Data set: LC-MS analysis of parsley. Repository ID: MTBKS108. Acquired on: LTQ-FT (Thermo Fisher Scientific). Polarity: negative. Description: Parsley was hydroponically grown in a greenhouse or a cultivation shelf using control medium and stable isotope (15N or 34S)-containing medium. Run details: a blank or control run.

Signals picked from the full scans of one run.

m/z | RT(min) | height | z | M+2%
614.1783 | 77.14 | 2.9e3 | - | -
640.9684 | 77.19 | 2.6e3 | - | -
614.1628 | 77.33 | 2.6e3 | - | -
614.1526 | 77.52 | 2.8e3 | - | -
435.2419 | 77.62 | 3.1e3 | - | -
421.2625 | 77.85 | 4.9e3 | - | -
614.1620 | 77.95 | 3.0e3 | - | -
614.1808 | 77.99 | 2.7e3 | - | -
251.0714 | 78.13 | 5.1e3 | 1 | -
614.1461 | 78.18 | 3.5e3 | - | -
552.7332 | 78.18 | 2.6e3 | - | -
690.9135 | 78.22 | 2.9e3 | - | -
614.1350 | 78.60 | 2.8e3 | - | -
690.8979 | 78.60 | 2.7e3 | - | -
251.0713 | 78.69 | 4.4e3 | 1 | -
690.9300 | 78.78 | 2.6e3 | - | -
614.1748 | 78.83 | 2.8e3 | - | -
251.0713 | 79.07 | 4.0e3 | 1 | -
317.2151 | 79.07 | 4.0e3 | 1 | -
614.1606 | 79.16 | 2.9e3 | - | -
614.1747 | 79.25 | 2.6e3 | - | -
405.2677 | 79.67 | 6.5e3 | - | -
251.0714 | 79.95 | 3.4e3 | - | -
690.8914 | 80.10 | 2.7e3 | - | -
407.2833 | 80.47 | 4.6e3 | - | -
251.0713 | 80.56 | 3.5e3 | - | -
614.1576 | 80.70 | 3.2e3 | - | -
690.9361 | 80.75 | 2.6e3 | - | -
251.0714 | 80.94 | 3.2e3 | - | -
690.9247 | 80.98 | 3.1e3 | - | -
614.1566 | 80.98 | 3.0e3 | - | -
614.1443 | 81.31 | 3.0e3 | - | -
690.9099 | 81.31 | 2.7e3 | - | -
405.2677 | 81.36 | 3.4e3 | - | -
421.2625 | 81.54 | 6.9e3 | - | -
784.4475 | 81.77 | 2.6e3 | 1 | -
380.9764 | 81.81 | 6.2e4 | 1 | -
444.9724 | 81.81 | 5.8e4 | 1 | -
614.1783 | 81.95 | 2.8e3 | - | -
282.0982 | 82.13 | 3.0e3 | - | -
